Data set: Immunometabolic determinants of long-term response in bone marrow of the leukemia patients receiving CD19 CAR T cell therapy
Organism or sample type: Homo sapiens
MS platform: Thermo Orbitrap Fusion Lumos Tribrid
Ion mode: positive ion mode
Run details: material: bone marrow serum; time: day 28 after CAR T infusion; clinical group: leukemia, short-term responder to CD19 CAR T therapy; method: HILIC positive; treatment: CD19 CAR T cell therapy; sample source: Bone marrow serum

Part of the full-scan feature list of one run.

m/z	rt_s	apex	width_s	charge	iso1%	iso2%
371.1012	2	4.7e5	2	-	-	-
116.0818	3	1.4e6	7	-	-	-
431.3844	3	1.2e6	2	-	-	-
114.0662	3	1.2e6	6	-	-	-
274.0922	3	1.1e6	10	-	-	-
88.0505	3	1.1e6	2	-	-	-
100.0757	3	1.0e6	2	-	-	-
290.0873	3	8.1e5	1	-	-	-
292.1030	3	7.6e5	2	-	-	-
338.3419	3	7.2e5	2	1	30	-
533.8843	3	7.0e5	1	-	-	-
276.1958	3	6.5e5	3	-	-	-
147.0764	3	5.9e5	4	-	-	-
130.0499	3	5.0e5	10	-	-	-
129.0658	3	4.9e5	1	-	-	-
496.3399	3	4.6e5	1	-	-	-
555.8892	3	4.5e5	1	-	-	-
204.0867	3	4.2e5	1	-	-	-
535.8837	3	4.2e5	1	-	-	-
328.2666	3	3.8e5	2	-	-	-
283.0788	3	3.7e5	2	-	-	-
336.3109	3	3.7e5	6	-	-	-
255.0840	3	3.6e5	3	-	-	-
327.0082	3	3.3e5	1	-	-	-
152.0567	3	3.3e5	1	-	-	-
574.9108	3	3.2e5	3	-	-	-
375.3219	3	3.1e5	3	-	-	-
146.0924	3	3.0e5	3	-	-	-
86.0964	3	2.9e5	4	-	-	-
100.0505	3	2.8e5	1	-	-	-
346.0093	3	2.7e5	3	-	-	-
371.3154	3	2.7e5	3	-	-	-
391.2844	3	2.5e5	2	-	-	-
132.0767	3	2.3e5	13	-	-	-
186.0760	3	2.3e5	3	-	-	-
366.1396	3	2.3e5	1	-	-	-
131.0815	3	2.2e5	6	-	-	-
272.0766	3	2.2e5	6	-	-	-
152.0706	3	2.1e5	8	-	-	-
162.1125	3	2.1e5	4	-	-	-
115.0502	3	2.0e5	3	-	-	-
98.0600	3	1.9e5	1	-	-	-
141.0659	3	1.8e5	3	-	-	-
159.0764	3	1.8e5	4	-	-	-
89.0709	3	1.8e5	3	-	-	-
163.0753	3	1.7e5	13	-	-	-
84.0808	3	1.7e5	6	-	-	-
127.0502	3	1.7e5	6	-	-	-
261.2427	3	1.6e5	3	-	-	-
127.0865	3	1.6e5	6	-	-	-
236.1840	3	1.5e5	17	-	-	-
310.1132	3	1.5e5	10	-	-	-
294.1338	3	1.7e6	60	-	-	-
285.0944	3	1.6e6	7	-	-	-
250.9879	3	1.3e6	5	-	-	-
244.1908	3	1.2e6	6	-	-	-
271.0143	3	1.1e6	3	-	-	-
157.9746	3	1.0e6	16	-	-	-
194.1176	3	1.0e6	54	-	-	-
102.1277	3	1.0e6	4	-	-	-
253.1046	3	8.4e5	51	-	-	-
311.1855	3	6.2e5	3	-	-	-
163.1329	3	6.1e5	3	-	-	-
222.1126	3	4.7e5	53	-	-	-
291.2532	3	3.9e5	59	-	-	-
178.2873	3	3.1e5	2	-	-	-
267.0837	3	3.0e5	9	-	-	-
92.0369	3	3.0e5	10	-	-	-
170.1175	3	2.7e5	12	-	-	-
149.0597	3	2.3e5	3	-	-	-
81.0698	3	2.2e5	8	-	-	-
229.1993	3	2.2e5	8	-	-	-
266.1732	3	2.0e5	3	-	-	-
183.1017	3	1.8e5	4	-	-	-
107.0703	3	1.8e5	6	-	-	-
295.1902	3	1.7e5	4	-	-	-
214.1802	3	1.6e5	6	-	-	-
153.0910	3	1.6e5	4	-	-	-
155.1067	3	1.6e5	6	-	-	-
226.1803	4	1.7e6	8	-	-	-
88.0757	4	3.8e5	59	-	-	-
148.0968	4	3.8e5	53	-	-	-
265.0034	4	2.4e5	6	-	-	-
272.9699	4	2.4e5	5	-	-	-
198.1489	4	2.1e5	10	-	-	-
98.9753	4	2.2e5	4	-	-	-
142.1226	4	2.1e5	4	-	-	-
403.1361	4	1.6e5	55	-	-	-
261.1311	4	1.5e5	12	-	-	-
104.9923	5	4.7e5	10	-	-	-
158.0125	5	4.3e5	11	-	-	-
217.1047	5	3.4e5	53	-	-	-
113.9637	5	3.1e5	11	-	-	-
173.9848	5	3.0e5	7	-	-	-
268.9985	5	2.8e5	4	-	-	-
162.9069	5	1.7e5	8	-	-	-
128.9507	5	1.6e5	11	-	-	-
137.0709	5	1.6e5	27	-	-	-
165.9829	6	4.1e5	50	-	-	-
200.0045	6	2.4e5	15	-	-	-
373.9629	6	1.8e5	8	-	-	-
316.1152	6	1.7e5	6	-	-	-
259.9620	6	1.5e5	7	-	-	-
155.9742	6	1.7e6	26	1	5	-
197.0008	6	9.4e5	29	-	-	-
300.9886	6	4.1e5	44	-	-	-
159.9700	6	3.1e5	17	-	-	-
355.9523	6	2.7e5	31	-	-	-
330.9625	6	1.8e5	22	-	-	-
102.1277	7	9.6e5	6	-	-	-
126.1365	7	7.1e5	26	-	-	-
240.9673	7	3.5e5	30	-	-	-
130.0863	7	2.7e5	14	-	-	-
141.9833	7	2.5e5	17	-	-	-
258.9780	7	2.2e5	15	-	-	-
154.9902	7	1.6e5	16	-	-	-
200.9966	7	1.3e6	25	1	12	17
311.9682	7	9.3e5	38	1	19	-
139.9879	7	7.0e5	20	-	-	-
168.9825	7	5.0e5	55	-	-	-
200.0230	7	2.7e5	9	-	-	-
348.0701	7	1.6e5	10	-	-	-
241.0312	7	1.6e5	9	-	-	-
281.9939	8	8.3e5	30	-	-	-
165.0509	8	5.7e5	15	-	-	-
172.9770	8	3.1e5	19	-	-	-
169.9773	8	2.2e5	9	-	-	-
124.0243	8	1.9e5	12	-	-	-
183.0615	8	1.8e5	11	-	-	-
322.9702	8	1.6e5	37	-	-	-
181.0285	9	1.2e6	12	1	8	-
156.0768	9	1.9e5	14	-	-	-
104.1070	9	1.8e5	21	-	-	-
242.9827	9	1.8e5	10	-	-	-
154.9773	10	2.1e5	21	-	-	-
228.9756	10	1.5e5	9	-	-	-
396.9789	10	2.2e5	24	-	-	-
124.0869	11	1.5e6	8	-	-	-
283.1751	11	2.0e5	14	-	-	-
190.9876	11	1.7e5	22	-	-	-
270.9414	11	1.7e5	21	-	-	-
142.0349	11	1.6e5	12	-	-	-
288.9522	11	1.6e5	23	-	-	-
80.1310	11	4.7e5	33	-	-	-
102.1277	13	1.0e6	4	-	-	-
97.0760	13	6.2e5	13	-	-	-
124.0869	14	1.7e6	3	-	-	-
126.9720	14	2.4e5	50	-	-	-
264.1808	15	1.7e5	12	-	-	-
109.0760	16	1.8e5	49	-	-	-
114.0913	17	1.4e6	8	-	-	-
279.0933	17	7.4e5	15	1	23	-
98.0713	17	3.6e5	3	-	-	-
255.0840	17	1.8e5	8	-	-	-
102.1277	18	9.7e5	4	-	-	-
264.1465	19	4.4e5	10	-	-	-
158.9640	20	2.9e5	6	-	-	-
207.1239	21	2.3e5	53	-	-	-
178.2902	21	2.0e5	14	-	-	-
279.1421	22	5.1e5	56	-	-	-
123.0998	23	4.3e5	24	-	-	-
108.0808	23	1.6e5	34	-	-	-
114.0913	24	1.1e6	5	-	-	-
210.0091	24	5.0e5	54	-	-	-
277.1545	24	1.8e5	52	-	-	-
214.9875	24	2.9e5	51	-	-	-
234.1490	25	1.9e5	54	-	-	-
97.0760	27	7.0e5	18	-	-	-
124.0869	27	1.7e6	4	-	-	-
196.1445	28	1.7e5	52	-	-	-
310.9184	28	2.1e5	33	-	-	-
191.1543	28	1.8e5	32	-	-	-
171.1492	29	6.2e5	56	-	-	-
150.0994	29	2.1e5	45	-	-	-
128.1070	30	5.1e5	56	-	-	-
124.0869	31	1.8e6	8	-	-	-
178.2876	31	3.4e5	10	-	-	-
104.9923	32	7.1e5	2	-	-	-
158.9640	32	4.2e5	5	-	-	-
186.9934	32	2.6e5	49	-	-	-
268.9984	32	2.4e5	14	-	-	-
264.1381	34	1.7e5	18	-	-	-
230.0041	34	2.5e5	46	-	-	-
272.1501	34	1.5e5	30	-	-	-
249.1599	35	2.7e5	56	-	-	-
114.0913	36	1.3e6	14	-	-	-
102.1277	36	1.2e6	16	-	-	-
253.0205	36	1.1e6	54	-	-	-
139.1230	36	7.6e5	35	-	-	-
121.0648	36	4.4e5	60	-	-	-
280.0965	36	1.5e5	7	-	-	-
125.0709	37	3.7e5	54	-	-	-
534.2564	37	1.6e5	23	-	-	-
266.1654	38	9.1e5	54	-	-	-
264.1761	38	4.7e5	53	-	-	-
211.9970	38	2.6e5	2	-	-	-
396.1990	38	1.6e5	49	-	-	-
139.1230	39	7.7e5	14	-	-	-
97.0760	39	7.3e5	5	-	-	-
258.2065	39	3.8e5	55	-	-	-
254.0241	39	1.8e5	42	-	-	-
227.0094	39	1.8e5	28	-	-	-
98.0712	40	1.1e6	4	-	-	-
81.0447	40	6.9e5	57	-	-	-
85.0760	40	4.4e5	2	-	-	-
232.9982	40	4.4e5	44	-	-	-
208.9987	40	3.3e5	40	-	-	-
113.0709	40	2.9e5	4	-	-	-
114.0913	41	1.2e6	6	-	-	-
262.1440	41	6.3e5	55	-	-	-
363.1802	41	1.6e5	48	-	-	-
230.1401	42	3.5e5	55	-	-	-
179.1179	42	2.1e5	57	-	-	-
264.1380	42	1.7e5	15	-	-	-
124.0869	42	1.7e6	5	-	-	-
102.1277	42	1.3e6	3	-	-	-
165.1134	42	3.9e5	55	-	-	-
220.1333	43	8.2e5	59	-	-	-
138.0913	43	3.6e5	56	-	-	-
491.2830	43	1.7e5	43	-	-	-
335.0107	44	1.5e6	4	-	-	-
97.0760	44	7.0e5	5	-	-	-
397.9629	44	2.9e5	51	-	-	-
161.0709	44	1.7e5	25	-	-	-
506.2744	44	1.6e5	55	-	-	-
296.1317	44	1.8e5	36	-	-	-
102.1277	45	1.3e6	2	-	-	-
250.0253	45	6.2e5	54	-	-	-
212.9914	45	2.1e5	53	-	-	-
250.1440	45	1.8e5	50	-	-	-
166.0975	45	4.8e5	55	-	-	-
126.1107	45	2.7e5	58	-	-	-
354.1172	46	2.6e5	2	-	-	-
169.9660	47	2.2e5	49	-	-	-
429.3726	47	1.9e5	3	-	-	-
332.1491	47	1.8e5	55	-	-	-
195.1226	48	1.2e6	59	-	-	-
123.0997	48	5.5e5	23	-	-	-
344.2279	48	1.8e5	10	-	-	-
264.1429	48	4.6e5	54	-	-	-
264.1728	49	3.9e5	51	-	-	-
412.1788	49	3.3e5	3	-	-	-
144.9822	49	1.1e6	55	-	-	-
454.9984	49	1.8e5	2	-	-	-
202.1802	50	3.6e5	36	-	-	-
328.2666	50	2.3e5	5	-	-	-
114.0913	51	1.2e6	13	-	-	-
292.1202	51	5.7e5	3	-	-	-
491.2834	51	1.7e5	7	-	-	-
367.2377	51	1.5e5	7	-	-	-
533.2546	51	7.9e5	59	-	-	-
130.1590	51	6.3e5	59	-	-	-
380.1162	51	4.6e5	3	1	22	-
289.2569	51	3.2e5	50	-	-	-
195.1379	51	3.0e5	6	-	-	-
252.0355	51	2.9e5	2	-	-	-
264.1809	51	2.2e5	28	-	-	-
107.0491	51	1.6e5	6	-	-	-
274.1437	52	4.0e5	2	-	-	-
427.1668	52	3.6e5	59	1	33	-
610.1838	52	1.0e6	2	1	48	-
139.1230	52	8.3e5	10	-	-	-
536.1651	52	5.5e5	2	-	-	-
777.2317	52	4.7e5	2	-	-	-
684.2027	52	2.8e5	2	-	-	-
429.0887	53	1.3e6	3	1	31	20
702.2128	53	1.3e6	3	1	69	50
337.2739	53	1.3e6	5	1	22	-
776.2317	53	4.9e5	2	-	-	-
634.5397	53	3.9e5	2	-	-	-
305.2688	53	3.3e5	59	-	-	-
427.5989	53	3.2e5	2	-	-	-
607.3910	53	3.0e5	2	-	-	-
359.0284	53	2.9e5	3	-	-	-
335.2581	53	2.9e5	2	-	-	-
311.2582	53	2.8e5	2	-	-	-
391.4951	53	2.7e5	3	-	-	-
615.4971	53	2.7e5	5	-	-	-
251.1853	53	2.0e5	55	-	-	-
381.1710	53	1.6e5	48	-	-	-
637.3051	54	1.3e6	2	1	38	-
473.3179	54	1.1e6	2	-	-	-
308.0258	54	1.0e6	3	-	-	-
654.3315	54	1.0e6	2	-	-	-
537.1490	54	8.9e5	2	-	-	-
249.0586	54	6.9e5	3	-	-	-
239.1488	54	5.5e5	59	-	-	-
519.1388	54	5.3e5	3	-	-	-
506.3393	54	5.1e5	2	-	-	-
112.0757	54	4.6e5	59	-	-	-
203.0620	54	4.5e5	56	-	-	-
499.3054	54	3.7e5	2	-	-	-
617.5135	54	3.3e5	3	-	-	-
549.1490	54	2.8e5	2	-	-	-
503.1075	54	2.6e5	2	-	-	-
382.0444	54	2.3e5	3	-	-	-
285.0099	54	2.1e5	2	-	-	-
102.1277	54	1.4e6	17	-	-	-
447.3833	54	1.2e6	3	1	30	-
431.3519	54	1.1e6	3	1	43	-
224.0634	54	1.1e6	2	-	-	-
322.0778	54	1.1e6	3	-	-	-
225.0607	54	1.1e6	2	-	-	-
480.1568	54	9.4e5	2	-	-	-
332.8718	54	8.1e5	2	-	-	-
97.0760	54	7.7e5	16	-	-	-
383.1011	54	7.1e5	4	1	37	-
167.0554	54	6.8e5	2	-	-	-
373.0804	54	4.6e5	3	-	-	-
250.0557	54	4.3e5	2	-	-	-
327.0931	54	4.2e5	3	-	-	-
283.0479	54	4.1e5	2	-	-	-
502.3715	54	3.8e5	2	-	-	-
282.0509	54	3.6e5	3	-	-	-
309.0827	54	3.5e5	2	-	-	-
225.0430	54	3.3e5	3	-	-	-
158.9640	54	3.2e5	3	-	-	-
256.3000	54	3.1e5	57	-	-	-
250.0383	54	3.0e5	2	-	-	-
479.3727	54	2.1e5	2	-	-	-
309.0254	54	2.1e5	2	-	-	-
214.1436	54	2.1e5	8	-	-	-
291.1261	54	1.9e5	8	-	-	-
350.1091	54	1.8e5	3	-	-	-
242.2845	54	1.7e5	27	-	-	-
124.0757	54	1.7e5	12	-	-	-
416.3649	55	1.8e6	3	-	-	-
352.3573	55	1.1e6	2	-	-	-
357.2145	55	9.1e5	2	-	-	-
149.0449	55	7.3e5	3	-	-	-
457.1200	55	5.8e5	3	1	41	-
445.3674	55	5.8e5	4	-	-	-
300.2324	55	4.7e5	2	-	-	-
475.1303	55	4.2e5	3	-	-	-
433.3674	55	4.0e5	3	-	-	-
177.0911	55	2.7e5	54	-	-	-
149.0234	55	2.3e5	7	-	-	-
163.0754	55	2.3e5	5	-	-	-
346.2770	55	2.1e5	2	-	-	-
487.1307	55	1.9e5	2	-	-	-
461.2069	55	1.8e5	42	-	-	-
637.4935	55	9.7e5	2	-	-	-
284.2948	55	9.3e5	4	-	-	-
280.1366	55	7.5e5	54	-	-	-
484.2538	55	5.8e5	50	-	-	-
566.4112	55	4.4e5	2	-	-	-
444.3830	55	3.7e5	2	-	-	-
476.3579	55	3.0e5	2	-	-	-
351.2529	55	1.9e5	4	-	-	-
238.1439	56	9.4e5	59	-	-	-
303.2321	56	5.5e5	2	-	-	-
165.0910	56	5.4e5	4	-	-	-
427.3568	56	4.5e5	3	-	-	-
400.2540	56	4.5e5	59	-	-	-
191.1431	56	4.4e5	5	-	-	-
323.1853	56	3.7e5	2	-	-	-
259.1693	56	3.1e5	6	-	-	-
395.2063	56	2.6e5	47	-	-	-
385.3466	56	1.5e5	2	-	-	-
163.1118	56	1.5e5	4	-	-	-
568.4271	56	1.3e6	2	1	48	-
445.1774	56	6.5e5	59	-	-	-
290.0481	56	4.6e5	2	-	-	-
424.3272	56	4.5e5	3	-	-	-
366.2849	56	4.3e5	3	-	-	-
228.2324	56	3.5e5	3	-	-	-
285.2213	56	3.2e5	4	-	-	-
227.1644	56	2.7e5	5	-	-	-
416.2644	56	2.7e5	58	-	-	-
482.3683	56	2.5e5	3	-	-	-
199.1805	56	2.1e5	51	-	-	-
299.1619	56	2.1e5	45	-	-	-
151.0754	56	2.1e5	6	-	-	-
113.0597	56	2.1e5	6	-	-	-
219.1744	56	2.0e5	8	-	-	-
179.1068	56	1.9e5	3	-	-	-
350.3264	57	1.4e6	2	-	-	-
520.5082	57	1.0e6	3	-	-	-
333.3000	57	8.6e5	2	-	-	-
209.1536	57	7.8e5	9	-	-	-
468.3529	57	6.2e5	2	-	-	-
352.2692	57	5.7e5	2	-	-	-
198.1853	57	4.2e5	6	-	-	-
402.3457	57	3.7e5	3	-	-	-
211.1329	57	2.3e5	2	-	-	-
111.0804	57	2.1e5	25	-	-	-
364.3420	57	1.9e5	4	-	-	-
211.1693	57	1.6e5	7	-	-	-
421.3174	57	1.4e6	2	-	-	-
394.3525	57	1.1e6	3	-	-	-
401.3414	57	8.4e5	3	-	-	-
600.4681	57	8.3e5	2	-	-	-
354.3368	57	7.5e5	3	-	-	-
440.3581	57	7.0e5	2	-	-	-
410.3113	57	6.7e5	2	-	-	-
336.3110	57	3.4e5	3	-	-	-
319.2843	57	2.6e5	5	-	-	-
295.1904	57	1.7e5	6	-	-	-
352.3210	58	1.5e6	4	1	20	-
95.0854	58	1.4e6	3	-	-	-
